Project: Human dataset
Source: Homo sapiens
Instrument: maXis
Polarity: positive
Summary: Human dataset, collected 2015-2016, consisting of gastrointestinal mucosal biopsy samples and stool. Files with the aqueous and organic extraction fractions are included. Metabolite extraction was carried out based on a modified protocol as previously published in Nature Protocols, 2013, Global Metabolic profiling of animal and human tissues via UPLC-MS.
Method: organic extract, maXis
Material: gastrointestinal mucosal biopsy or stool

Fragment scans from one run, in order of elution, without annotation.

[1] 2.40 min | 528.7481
129.0913 (100), 169.1202 (27), 185.0403 (48), 186.0733 (27), 187.0937 (93), 202.0674 (29), 213.0371 (31), 230.0604 (97), 230.1304 (43), 299.1504 (26)

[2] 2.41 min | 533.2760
173.1229 (100), 187.1022 (14), 201.1170 (55), 203.1320 (15), 213.1160 (16), 226.1115 (22), 244.1209 (46), 313.1402 (45), 327.1537 (14), 331.1506 (28)

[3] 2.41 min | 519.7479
113.0666 (23), 120.0761 (47), 129.0983 (100), 131.0768 (25), 141.0613 (63), 159.0715 (29), 198.0802 (98), 216.0922 (29), 259.1306 (29), 276.1616 (39)

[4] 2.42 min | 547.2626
129.0973 (22), 136.0713 (54), 157.1286 (100), 185.1223 (62), 256.1584 (18), 258.1382 (35), 279.0909 (16), 336.1047 (27), 393.1262 (19), 394.1336 (15)

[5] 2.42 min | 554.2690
136.0709 (23), 143.0766 (19), 157.1285 (100), 185.1224 (64), 193.0909 (13), 221.0852 (11), 256.1577 (27), 258.1362 (19), 336.1076 (20), 407.1432 (20)

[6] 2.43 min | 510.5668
110.0671 (35), 129.0967 (28), 136.0708 (100), 175.1142 (25), 181.0989 (30), 201.1105 (24), 250.0851 (25), 269.1215 (27), 304.1507 (39), 417.2307 (28)

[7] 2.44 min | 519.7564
113.0683 (19), 120.0787 (38), 129.1001 (100), 131.0791 (24), 141.0634 (81), 159.0732 (32), 198.0838 (75), 216.0928 (29), 232.0895 (21), 276.1661 (27)

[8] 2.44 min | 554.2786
136.0726 (58), 148.0571 (20), 157.1302 (100), 185.1251 (94), 193.0923 (25), 221.0878 (19), 256.1605 (51), 258.1401 (23), 276.1507 (19), 336.1140 (25)

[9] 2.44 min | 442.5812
129.0994 (100), 143.1147 (34), 158.0915 (23), 168.0739 (25), 169.0938 (51), 175.1171 (45), 185.0533 (33), 186.0816 (23), 230.0739 (34), 271.1725 (22)

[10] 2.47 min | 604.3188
161.0891 (34), 173.1247 (56), 201.1190 (47), 213.1187 (28), 244.1238 (77), 313.1451 (100), 327.1608 (33), 331.1548 (49), 416.2409 (31), 426.2262 (56)

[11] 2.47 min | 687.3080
102.0530 (51), 110.0691 (44), 136.0729 (36), 148.0567 (83), 157.1296 (43), 261.1389 (100), 337.1934 (37), 408.2285 (38), 436.2213 (46), 521.7218 (41)

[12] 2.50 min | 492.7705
129.1017 (66), 132.1010 (33), 157.0621 (27), 189.0864 (54), 217.0803 (46), 243.1325 (37), 244.1643 (100), 290.0953 (28), 344.1920 (27), 441.2409 (34)
